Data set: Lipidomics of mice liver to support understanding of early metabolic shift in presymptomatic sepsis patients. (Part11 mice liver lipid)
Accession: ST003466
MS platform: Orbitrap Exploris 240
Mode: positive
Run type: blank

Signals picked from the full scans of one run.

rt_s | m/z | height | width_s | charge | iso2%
1120 | 835.617 | 8.1e4 | 11 | - | -
1120 | 628.464 | 8.0e4 | 115 | - | -
1120 | 818.276 | 7.3e4 | 39 | - | -
1120 | 584.438 | 7.2e4 | 143 | - | -
1120 | 658.477 | 6.8e4 | 18 | - | -
1120 | 911.665 | 5.4e4 | 5 | - | -
1121 | 604.456 | 9.8e4 | 63 | - | -
1121 | 735.539 | 9.2e4 | 11 | - | -
1121 | 762.821 | 7.3e4 | 5 | - | -
1121 | 770.565 | 6.4e4 | 10 | - | -
1121 | 279.159 | 6.3e4 | 136 | - | -
1121 | 469.393 | 6.1e4 | 56 | - | -
1121 | 608.385 | 5.5e4 | 20 | - | -
1121 | 972.721 | 5.4e4 | 8 | - | -
1122 | 821.605 | 9.0e4 | 6 | - | -
1122 | 953.042 | 7.7e4 | 26 | - | -
1122 | 665.460 | 7.1e4 | 20 | - | -
1122 | 491.309 | 7.0e4 | 18 | - | -
1122 | 520.395 | 6.6e4 | 14 | - | -
1122 | 485.388 | 5.8e4 | 11 | - | -
1122 | 576.535 | 5.7e4 | 51 | - | -
1122 | 741.546 | 5.4e4 | 4 | - | -
1123 | 793.581 | 8.7e4 | 9 | - | -
1123 | 1071.792 | 8.2e4 | 31 | - | -
1123 | 856.971 | 6.1e4 | 17 | - | -
1123 | 806.593 | 5.7e4 | 5 | - | -
1123 | 298.347 | 5.5e4 | 38 | - | -
1123 | 475.415 | 5.3e4 | 14 | - | -
1123 | 817.276 | 8.3e4 | 17 | - | -
1123 | 895.334 | 8.2e4 | 28 | - | -
1123 | 769.898 | 7.3e4 | 5 | - | -
1123 | 815.597 | 6.1e4 | 5 | - | -
1123 | 695.520 | 5.5e4 | 5 | - | -
1124 | 728.535 | 7.1e4 | 7 | - | -
1124 | 498.452 | 5.6e4 | 39 | - | -
1124 | 795.583 | 5.4e4 | 7 | - | -
1125 | 700.427 | 1.2e5 | 56 | - | -
1125 | 779.579 | 1.0e5 | 18 | - | -
1125 | 513.322 | 6.9e4 | 15 | - | -
1125 | 876.640 | 6.1e4 | 6 | - | -
1125 | 741.043 | 5.5e4 | 5 | - | -
1125 | 573.359 | 7.3e4 | 55 | - | -
1125 | 809.593 | 7.2e4 | 7 | - | -
1125 | 760.057 | 6.8e4 | 41 | - | -
1125 | 1021.702 | 6.5e4 | 11 | - | -
1125 | 861.631 | 5.8e4 | 9 | - | -
1125 | 979.765 | 5.7e4 | 9 | - | -
1126 | 759.232 | 1.2e5 | 24 | - | -
1127 | 801.587 | 8.5e4 | 17 | - | -
1127 | 898.668 | 7.5e4 | 14 | - | -
1127 | 206.894 | 7.5e4 | 209 | - | -
1127 | 876.531 | 6.8e4 | 8 | - | -
1127 | 607.960 | 6.5e4 | 18 | - | -
1127 | 855.970 | 6.1e4 | 7 | - | -
1127 | 837.622 | 7.7e4 | 9 | - | -
1128 | 788.577 | 8.1e4 | 12 | - | -
1128 | 673.494 | 7.2e4 | 15 | - | -
1128 | 991.734 | 6.5e4 | 27 | - | -
1128 | 661.248 | 5.8e4 | 5 | - | -
1128 | 807.592 | 5.7e4 | 3 | - | -
1128 | 731.037 | 5.6e4 | 8 | - | -
1129 | 774.564 | 1.5e5 | 12 | - | -
1129 | 772.568 | 1.3e5 | 18 | - | -
1129 | 682.180 | 1.3e5 | 9 | - | -
1129 | 933.693 | 9.7e4 | 46 | - | -
1129 | 789.244 | 7.9e4 | 9 | - | -
1129 | 710.522 | 8.7e4 | 3 | - | -
1129 | 914.347 | 8.0e4 | 8 | 3 | -
1129 | 717.440 | 7.1e4 | 37 | - | -
1129 | 329.005 | 6.3e4 | 88 | - | -
1129 | 615.454 | 6.3e4 | 7 | - | -
1129 | 793.580 | 5.5e4 | 4 | - | -
1129 | 844.617 | 5.4e4 | 6 | - | -
1130 | 331.248 | 1.6e5 | 299 | - | -
1130 | 701.860 | 1.2e5 | 56 | - | -
1130 | 726.532 | 7.8e4 | 12 | - | -
1130 | 754.552 | 7.7e4 | 5 | - | -
1130 | 797.584 | 7.2e4 | 14 | - | -
1131 | 1006.720 | 1.4e5 | 267 | - | -
1131 | 765.574 | 9.1e4 | 185 | - | -
1131 | 799.589 | 8.8e4 | 16 | - | -
1131 | 692.837 | 9.9e4 | 35 | - | -
1131 | 634.876 | 5.4e4 | 10 | - | -
1132 | 833.606 | 7.6e4 | 16 | - | -
1132 | 937.571 | 7.0e4 | 208 | - | -
1132 | 757.556 | 6.3e4 | 14 | - | -
1132 | 229.180 | 5.4e4 | 44 | - | -
1133 | 743.545 | 1.2e5 | 7 | - | -
1133 | 730.534 | 1.2e5 | 39 | - | -
1133 | 894.661 | 6.2e4 | 10 | - | -
1133 | 796.582 | 7.1e4 | 6 | - | -
1133 | 297.204 | 6.0e4 | 9 | - | -
1133 | 972.720 | 5.9e4 | 13 | - | -
1134 | 733.545 | 1.2e5 | 5 | - | -
1134 | 753.561 | 1.2e5 | 6 | - | -
1134 | 656.494 | 6.9e4 | 46 | - | -
1134 | 981.597 | 6.1e4 | 6 | - | -
1135 | 876.635 | 7.6e4 | 5 | - | -
1135 | 847.618 | 8.2e4 | 21 | - | -
1135 | 806.593 | 7.9e4 | 16 | - | -
1135 | 801.587 | 7.0e4 | 9 | - | -
1135 | 714.527 | 6.5e4 | 16 | - | -
1135 | 251.047 | 6.3e4 | 204 | - | -
1135 | 704.780 | 5.7e4 | 7 | - | -
1135 | 322.210 | 5.3e4 | 30 | - | -
1136 | 825.604 | 7.8e4 | 6 | - | -
1136 | 956.708 | 7.0e4 | 32 | - | -
1136 | 905.661 | 5.9e4 | 9 | - | -
1137 | 473.377 | 1.7e5 | 148 | 1 | -
1137 | 777.235 | 8.6e4 | 7 | - | -
1137 | 755.386 | 5.7e4 | 6 | - | -
1137 | 953.581 | 5.4e4 | 7 | - | -
1137 | 750.883 | 6.1e4 | 6 | - | -
1137 | 604.456 | 6.1e4 | 6 | - | -
1138 | 287.200 | 1.1e5 | 172 | - | -
1138 | 818.594 | 9.4e4 | 35 | - | -
1138 | 1014.252 | 9.2e4 | 51 | - | -
1138 | 746.560 | 8.2e4 | 83 | - | -
1138 | 895.665 | 6.9e4 | 5 | - | -
1138 | 820.606 | 6.3e4 | 10 | - | -
1138 | 492.884 | 5.5e4 | 7 | - | -
1139 | 762.560 | 9.4e4 | 19 | - | -
1139 | 682.514 | 7.9e4 | 34 | - | -
1139 | 728.659 | 6.9e4 | 9 | - | -
1139 | 535.335 | 6.3e4 | 20 | - | -
1139 | 499.816 | 5.9e4 | 7 | - | -
1139 | 675.507 | 5.4e4 | 4 | - | -
1139 | 779.249 | 1.2e5 | 8 | - | -
1139 | 817.276 | 1.0e5 | 68 | - | -
1139 | 875.986 | 8.9e4 | 30 | - | -
1139 | 780.573 | 8.6e4 | 7 | - | -
1139 | 339.345 | 6.5e4 | 51 | - | -
1139 | 911.663 | 5.5e4 | 11 | - | -
1140 | 643.485 | 1.3e5 | 139 | - | -
1140 | 797.928 | 9.7e4 | 168 | - | -
1140 | 377.326 | 7.4e4 | 276 | - | -
1140 | 674.504 | 7.3e4 | 86 | - | -
1140 | 718.530 | 7.2e4 | 5 | - | -
1140 | 710.520 | 6.4e4 | 19 | - | -
1140 | 837.621 | 6.1e4 | 16 | - | -
1140 | 826.605 | 6.0e4 | 6 | - | -
1140 | 521.830 | 6.0e4 | 25 | - | -
1140 | 835.618 | 5.5e4 | 7 | - | -
1141 | 1021.701 | 6.4e4 | 11 | - | -
1141 | 475.414 | 5.7e4 | 26 | - | -
1141 | 779.580 | 8.3e4 | 3 | - | -
1141 | 543.842 | 6.4e4 | 31 | - | -
1141 | 792.575 | 6.0e4 | 7 | - | -
1142 | 557.348 | 6.7e4 | 33 | - | -
1142 | 830.610 | 6.6e4 | 7 | - | -
1142 | 1024.621 | 5.9e4 | 43 | - | -
1142 | 711.523 | 5.9e4 | 5 | - | -
1142 | 726.533 | 5.4e4 | 9 | - | -
1143 | 1101.817 | 6.4e4 | 21 | - | -
1143 | 335.869 | 6.1e4 | 28 | - | -
1143 | 513.322 | 5.7e4 | 12 | - | -
1143 | 536.166 | 5.5e4 | 7 | - | -
1143 | 214.090 | 1.6e5 | 309 | - | -
1143 | 832.608 | 1.2e5 | 47 | - | -
1143 | 927.689 | 8.2e4 | 62 | - | -
1143 | 983.714 | 5.5e4 | 10 | - | -
1144 | 992.741 | 1.5e5 | 212 | - | -
1144 | 847.618 | 8.6e4 | 18 | - | -
1144 | 663.167 | 7.9e4 | 41 | - | -
1144 | 699.516 | 7.4e4 | 16 | - | -
1144 | 766.563 | 6.9e4 | 4 | - | -
1144 | 909.554 | 6.2e4 | 11 | - | -
1145 | 895.334 | 8.5e4 | 6 | - | -
1145 | 834.615 | 7.1e4 | 9 | - | -
1145 | 1100.813 | 6.0e4 | 14 | - | -
1145 | 389.338 | 5.6e4 | 39 | - | -
1145 | 685.205 | 5.6e4 | 14 | - | -
1145 | 821.603 | 8.7e4 | 12 | - | -
1145 | 786.577 | 8.6e4 | 11 | - | -
1145 | 565.855 | 6.3e4 | 30 | - | -
1145 | 712.523 | 6.1e4 | 4 | - | -
1145 | 809.592 | 5.9e4 | 9 | - | -
1145 | 500.379 | 5.4e4 | 12 | - | -
1146 | 549.507 | 1.3e5 | 212 | - | -
1146 | 728.535 | 8.2e4 | 19 | - | -
1146 | 436.400 | 6.7e4 | 80 | - | -
1146 | 559.425 | 5.6e4 | 47 | - | -
1146 | 624.473 | 6.4e4 | 9 | - | -
1147 | 623.804 | 1.2e5 | 5 | - | -
1147 | 691.507 | 7.5e4 | 20 | - | -
1147 | 1101.316 | 7.4e4 | 16 | - | -
1147 | 469.296 | 6.6e4 | 16 | - | -
1147 | 882.641 | 6.0e4 | 6 | - | -
1147 | 631.393 | 5.4e4 | 7 | - | -
1148 | 991.734 | 6.3e4 | 5 | - | -
1148 | 953.376 | 5.8e4 | 16 | - | -
1148 | 798.926 | 5.8e4 | 13 | - | -
1148 | 769.730 | 5.8e4 | 4 | - | -
1148 | 823.603 | 5.5e4 | 5 | - | -
1148 | 972.388 | 5.5e4 | 7 | - | -
1148 | 371.163 | 1.0e5 | 201 | - | -
1148 | 731.037 | 7.5e4 | 4 | - | -
1148 | 830.609 | 6.9e4 | 5 | - | -
1148 | 425.364 | 5.8e4 | 105 | - | -
1148 | 385.179 | 5.6e4 | 68 | - | -
1149 | 753.063 | 1.6e5 | 135 | - | -
1149 | 953.042 | 8.4e4 | 9 | - | -
1149 | 757.555 | 8.4e4 | 16 | - | -
1149 | 795.583 | 7.2e4 | 11 | - | -
1149 | 702.016 | 6.1e4 | 11 | - | -
1149 | 894.662 | 6.0e4 | 6 | - | -
1149 | 551.345 | 5.3e4 | 24 | - | -
1150 | 848.628 | 7.7e4 | 35 | - | -
1150 | 529.414 | 5.8e4 | 9 | - | -
1150 | 634.876 | 5.5e4 | 5 | - | -
1150 | 772.568 | 1.2e5 | 11 | - | -
1150 | 1072.294 | 1.1e5 | 26 | - | -
1150 | 898.668 | 8.5e4 | 31 | - | -
1150 | 825.603 | 6.9e4 | 6 | - | -
1150 | 784.574 | 6.3e4 | 25 | - | -
1151 | 803.590 | 1.1e5 | 25 | - | -
1151 | 357.147 | 1.0e5 | 154 | - | -
1151 | 735.539 | 9.8e4 | 6 | - | -
1151 | 767.065 | 6.6e4 | 5 | 2 | -
1151 | 850.624 | 6.4e4 | 10 | - | -
1151 | 565.567 | 6.4e4 | 39 | - | -
1151 | 794.581 | 5.8e4 | 4 | - | -
1151 | 738.043 | 5.5e4 | 7 | - | -
1152 | 338.342 | 2.2e5 | 269 | - | -
1152 | 812.596 | 7.0e4 | 6 | - | -
1152 | 1072.793 | 5.6e4 | 9 | - | -
1152 | 624.236 | 5.5e4 | 6 | - | -
1152 | 557.445 | 5.3e4 | 20 | - | -
1152 | 796.583 | 8.2e4 | 14 | - | -
1152 | 554.427 | 6.9e4 | 160 | - | -
1152 | 746.046 | 6.1e4 | 10 | - | -
1152 | 658.478 | 6.0e4 | 28 | - | -
1152 | 1034.824 | 5.4e4 | 11 | - | -
1153 | 895.334 | 8.0e4 | 8 | - | -
1153 | 1021.701 | 7.5e4 | 10 | - | -
1153 | 285.154 | 5.6e4 | 14 | - | -
1154 | 744.653 | 5.7e4 | 13 | - | -
1154 | 790.588 | 1.2e5 | 26 | - | -
1154 | 1062.782 | 1.0e5 | 133 | - | -
1154 | 796.085 | 9.7e4 | 5 | - | -
1154 | 894.661 | 7.2e4 | 20 | - | -
1154 | 631.894 | 5.3e4 | 7 | - | -
1155 | 817.943 | 1.1e5 | 61 | - | -
1155 | 210.110 | 1.0e5 | 191 | - | -
1155 | 714.527 | 6.8e4 | 17 | - | -
1155 | 497.424 | 6.2e4 | 122 | - | -
1156 | 731.536 | 1.3e5 | 22 | - | -
1156 | 578.437 | 9.1e4 | 76 | - | -
1156 | 875.318 | 7.7e4 | 33 | - | -
1156 | 788.578 | 9.2e4 | 54 | - | -
1156 | 759.673 | 7.8e4 | 30 | - | -
1156 | 543.842 | 6.6e4 | 7 | - | -
1156 | 643.819 | 5.6e4 | 9 | - | -
1157 | 965.714 | 8.5e4 | 68 | - | -
1157 | 731.036 | 6.2e4 | 5 | - | -
1157 | 614.409 | 5.8e4 | 39 | - | -
1157 | 608.385 | 5.7e4 | 9 | - | -
1158 | 743.546 | 1.3e5 | 14 | - | -
1158 | 876.531 | 7.4e4 | 33 | - | -
1158 | 492.884 | 5.9e4 | 9 | - | -
1158 | 607.960 | 7.6e4 | 7 | - | -
1158 | 1063.785 | 6.9e4 | 116 | - | -
1158 | 772.065 | 6.6e4 | 5 | - | -
1159 | 818.595 | 1.3e5 | 16 | - | -
1159 | 791.588 | 9.7e4 | 20 | - | -
1159 | 966.714 | 7.0e4 | 6 | - | -
1159 | 991.734 | 6.5e4 | 13 | - | -
1159 | 777.235 | 6.4e4 | 4 | - | -
1159 | 309.227 | 5.4e4 | 33 | - | -
1160 | 762.560 | 8.8e4 | 3 | - | -
1160 | 535.335 | 6.8e4 | 7 | - | -
1160 | 769.563 | 6.5e4 | 19 | - | -
1160 | 229.180 | 6.0e4 | 32 | - | -
1160 | 740.883 | 6.0e4 | 22 | - | -
1160 | 297.204 | 5.6e4 | 20 | - | -
1160 | 894.999 | 8.7e4 | 67 | - | -
1160 | 801.588 | 8.1e4 | 22 | - | -
1160 | 818.276 | 7.1e4 | 51 | - | -
1160 | 861.630 | 6.9e4 | 5 | - | -
1160 | 521.830 | 6.1e4 | 41 | - | -
1160 | 585.109 | 6.0e4 | 7 | 3 | -
1161 | 734.529 | 1.2e5 | 11 | - | -
1161 | 760.550 | 9.8e4 | 26 | - | -
1161 | 551.345 | 6.4e4 | 22 | - | -
1161 | 363.310 | 6.3e4 | 47 | - | -
1161 | 553.460 | 5.5e4 | 4 | - | -
1162 | 799.587 | 9.7e4 | 5 | - | -
1162 | 728.534 | 7.9e4 | 14 | - | -
1162 | 327.008 | 6.9e4 | 86 | - | -
1162 | 815.597 | 6.0e4 | 7 | - | -
1162 | 744.548 | 5.8e4 | 6 | - | -
1163 | 798.928 | 7.8e4 | 3 | - | -
1163 | 847.620 | 6.6e4 | 6 | - | -
1163 | 477.301 | 5.8e4 | 20 | - | -
1164 | 837.291 | 1.1e5 | 24 | - | -
1164 | 553.408 | 9.9e4 | 164 | - | -
1164 | 914.347 | 9.3e4 | 35 | - | -
1164 | 1013.749 | 8.5e4 | 75 | - | -
1164 | 534.283 | 6.6e4 | 82 | - | -
1164 | 1043.771 | 5.6e4 | 8 | - | -
1164 | 699.799 | 5.5e4 | 7 | - | -
1164 | 494.442 | 7.7e4 | 45 | - | -
1164 | 779.579 | 7.5e4 | 9 | - | -
1164 | 765.063 | 6.4e4 | 5 | - | -
1164 | 389.338 | 6.3e4 | 15 | - | -
1164 | 731.036 | 6.0e4 | 7 | - | -
1165 | 723.535 | 2.2e5 | 294 | - | -
1165 | 691.507 | 8.2e4 | 11 | - | -
1165 | 498.452 | 6.6e4 | 70 | - | -
1165 | 956.707 | 5.4e4 | 10 | - | -
1166 | 755.552 | 7.3e4 | 5 | - | -
1166 | 905.660 | 6.7e4 | 9 | - | -
1166 | 719.535 | 6.7e4 | 28 | - | -
1166 | 1159.356 | 6.1e4 | 14 | - | -
1166 | 554.176 | 5.6e4 | 5 | - | -
1166 | 836.958 | 1.1e5 | 29 | - | -
1166 | 745.879 | 6.4e4 | 5 | - | -
1166 | 333.300 | 5.9e4 | 11 | - | -
1167 | 815.597 | 9.0e4 | 19 | - | -
1167 | 741.546 | 7.4e4 | 24 | - | -
1167 | 738.042 | 7.1e4 | 5 | - | -
1167 | 710.520 | 6.7e4 | 16 | - | -
1167 | 834.614 | 6.1e4 | 3 | - | -
1167 | 578.939 | 6.0e4 | 33 | - | -
1168 | 782.084 | 1.4e5 | 72 | - | -
1168 | 1043.273 | 8.7e4 | 39 | - | -
1168 | 855.971 | 7.3e4 | 14 | - | -
1168 | 513.322 | 6.7e4 | 22 | - | -
1168 | 794.582 | 5.9e4 | 9 | - | -
1168 | 607.960 | 6.7e4 | 32 | - | -
1168 | 786.575 | 6.4e4 | 6 | - | -
1168 | 808.593 | 6.0e4 | 5 | - | -
1168 | 469.296 | 5.9e4 | 8 | - | -
1168 | 541.451 | 5.7e4 | 31 | - | -
1169 | 762.560 | 9.3e4 | 37 | - | -
1169 | 699.516 | 8.5e4 | 14 | - | -
1170 | 978.761 | 8.2e4 | 272 | - | -
1170 | 972.389 | 6.7e4 | 12 | - | -
1170 | 587.868 | 5.5e4 | 15 | - | -
1170 | 934.028 | 7.8e4 | 20 | - | -
1170 | 339.345 | 7.2e4 | 52 | - | -
1170 | 670.241 | 5.5e4 | 9 | - | -
1171 | 726.532 | 6.4e4 | 15 | - | -
1171 | 695.520 | 5.9e4 | 13 | - | -
1172 | 895.333 | 8.2e4 | 59 | - | -
1172 | 1048.803 | 7.1e4 | 27 | - | -
1172 | 631.393 | 5.7e4 | 16 | - | -
1172 | 754.553 | 5.3e4 | 10 | - | -
1172 | 985.730 | 9.1e4 | 89 | - | -
1172 | 691.506 | 7.0e4 | 21 | - | -
1172 | 643.819 | 6.2e4 | 3 | - | -
1172 | 322.210 | 6.2e4 | 26 | - | -
1172 | 717.522 | 5.5e4 | 14 | - | -
1173 | 749.549 | 1.1e5 | 112 | - | -
1173 | 767.561 | 8.1e4 | 20 | - | -
1173 | 837.622 | 6.6e4 | 7 | - | -
1173 | 559.425 | 5.4e4 | 14 | - | -
1173 | 779.577 | 8.9e4 | 47 | - | -
1173 | 855.970 | 8.5e4 | 16 | - | -
1173 | 981.597 | 6.7e4 | 9 | - | -
1173 | 685.205 | 6.1e4 | 24 | - | -
1173 | 1100.811 | 5.9e4 | 7 | - | -
1173 | 464.431 | 5.5e4 | 55 | - | -
1174 | 755.551 | 1.0e5 | 10 | - | -
1174 | 1042.770 | 7.9e4 | 61 | - | -
1174 | 909.555 | 6.4e4 | 39 | - | -
1174 | 614.449 | 5.6e4 | 13 | - | -
1174 | 237.083 | 5.3e4 | 29 | - | -
1175 | 835.617 | 8.8e4 | 21 | - | -
1175 | 794.248 | 7.1e4 | 4 | - | -
1175 | 825.604 | 7.0e4 | 7 | - | -
1175 | 406.389 | 5.6e4 | 19 | - | -
1175 | 757.555 | 9.2e4 | 7 | - | -
1175 | 830.610 | 9.2e4 | 11 | - | -
1175 | 834.614 | 8.0e4 | 4 | - | -
1175 | 665.460 | 6.4e4 | 5 | - | -
1175 | 1034.824 | 5.9e4 | 13 | - | -
1175 | 1159.355 | 5.3e4 | 10 | - | -
1176 | 1014.751 | 7.0e4 | 11 | - | -
1176 | 738.042 | 6.0e4 | 5 | - | -
1176 | 795.584 | 5.5e4 | 9 | - | -
1177 | 688.519 | 6.9e4 | 28 | - | -
1177 | 824.602 | 6.8e4 | 9 | - | -
1177 | 608.385 | 6.1e4 | 18 | - | -
1177 | 964.782 | 6.0e4 | 16 | - | -
1177 | 553.459 | 5.7e4 | 22 | - | -
1177 | 701.599 | 5.5e4 | 10 | - | -
1177 | 662.833 | 1.2e5 | 24 | - | -
1177 | 983.716 | 6.0e4 | 9 | - | -
1177 | 752.886 | 5.8e4 | 5 | - | -
1177 | 953.374 | 5.3e4 | 5 | - | -
1178 | 673.494 | 7.7e4 | 20 | - | -
1178 | 425.364 | 6.3e4 | 55 | - | -
1178 | 991.734 | 6.0e4 | 12 | - | -
1178 | 734.528 | 5.5e4 | 4 | - | -
1179 | 565.855 | 7.4e4 | 10 | - | -
1179 | 220.003 | 7.3e4 | 101 | - | -
1179 | 1071.792 | 7.0e4 | 50 | - | -
1179 | 329.005 | 5.9e4 | 45 | - | -
1179 | 770.850 | 5.7e4 | 7 | - | -
